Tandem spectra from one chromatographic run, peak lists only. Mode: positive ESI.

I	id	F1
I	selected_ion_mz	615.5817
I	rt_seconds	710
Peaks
> 135.0035|29
> 184.9829|18
> 337.1021|15
> 615.5822|1000
//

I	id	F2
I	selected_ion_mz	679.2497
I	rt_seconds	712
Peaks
> 135.0039|36
> 337.1055|572
> 338.1121|133
> 365.0489|32
> 365.1373|1000
> 366.1395|254
> 367.1368|43
> 551.3361|35
> 607.3864|37
> 677.4082|61
//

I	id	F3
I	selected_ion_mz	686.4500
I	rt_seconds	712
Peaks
> 135.0055|35
> 337.1025|42
> 417.2498|36
> 423.2666|62
> 452.7855|34
> 475.2898|47
> 533.3310|33
> 568.8682|30
> 671.1193|57
> 683.4483|59
> 686.4479|1000
//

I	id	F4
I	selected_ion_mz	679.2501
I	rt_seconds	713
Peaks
> 337.1071|622
> 338.1088|141
> 365.1363|1000
> 366.1425|285
> 677.4125|50
//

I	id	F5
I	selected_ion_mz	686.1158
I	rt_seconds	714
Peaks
> 135.0069|46
> 417.2421|46
> 423.7662|36
> 475.2897|58
> 481.2950|61
> 533.3294|62
> 591.3617|37
> 670.7823|59
> 671.1151|62
> 671.4485|74
> 683.4338|95
> 686.1199|1000
//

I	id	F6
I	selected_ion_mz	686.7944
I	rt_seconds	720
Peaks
> 135.0061|51
> 337.1083|75
> 423.2690|59
> 671.1140|41
> 671.4599|68
> 686.7955|1000
//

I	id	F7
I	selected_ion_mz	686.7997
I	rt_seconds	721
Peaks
> 207.0209|46
> 313.2026|44
> 324.9013|57
> 337.0937|63
> 409.2664|51
> 438.2932|49
> 506.3556|44
> 554.3620|41
> 683.4414|51
> 686.7997|1000
//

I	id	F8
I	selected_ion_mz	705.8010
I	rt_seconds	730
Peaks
> 160.0356|41
> 337.1016|55
> 365.1356|541
> 366.1364|96
> 394.2461|34
> 423.2644|61
> 475.2912|44
> 481.3054|39
> 539.3469|37
> 591.3726|46
> 649.4245|31
> 690.1335|70
> 690.4627|54
> 705.8007|1000
//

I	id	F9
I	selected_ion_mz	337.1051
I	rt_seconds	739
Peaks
> 135.0012|123
> 203.0483|45
> 337.1043|1000
//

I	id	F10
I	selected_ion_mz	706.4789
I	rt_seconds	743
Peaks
> 135.0004|110
> 337.1085|158
> 365.1369|1000
> 366.1415|134
> 367.1396|79
> 438.2891|56
> 447.2946|83
> 467.3056|67
> 679.4440|53
> 706.4837|970
//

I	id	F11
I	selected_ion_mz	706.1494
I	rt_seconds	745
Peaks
> 135.0029|71
> 337.1075|193
> 338.1072|84
> 365.1379|959
> 366.1378|295
> 389.2515|69
> 409.2625|76
> 706.1489|1000
//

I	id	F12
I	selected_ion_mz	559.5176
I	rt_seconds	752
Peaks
> 132.9870|44
> 135.0044|76
> 184.9758|60
> 207.0265|63
> 252.9751|50
> 559.5173|1000
//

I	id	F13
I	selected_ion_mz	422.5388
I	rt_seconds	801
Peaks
> 112.9910|202
> 131.0020|1000
> 149.0127|927
> 167.0229|875
> 351.9559|190
> 413.9806|214
//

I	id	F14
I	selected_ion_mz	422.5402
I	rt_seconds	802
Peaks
> 112.9906|104
> 131.0024|1000
> 149.0136|918
> 167.0246|480
> 289.9428|104
> 351.9599|118
//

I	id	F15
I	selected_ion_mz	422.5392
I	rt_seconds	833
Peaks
> 131.0022|836
> 149.0123|1000
> 167.0259|401
> 331.9516|299
//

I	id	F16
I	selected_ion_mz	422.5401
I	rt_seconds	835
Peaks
> 131.0034|1000
> 149.0144|713
> 297.4883|341
> 317.4981|364
> 318.4976|215
//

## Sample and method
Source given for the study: food fermentation metagenome
Mass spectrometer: maXis
Preparation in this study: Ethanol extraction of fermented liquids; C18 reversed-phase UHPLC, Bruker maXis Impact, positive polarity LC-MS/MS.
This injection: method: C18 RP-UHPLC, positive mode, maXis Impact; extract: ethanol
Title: GFOP - Food - Plate3 fermentedLQ
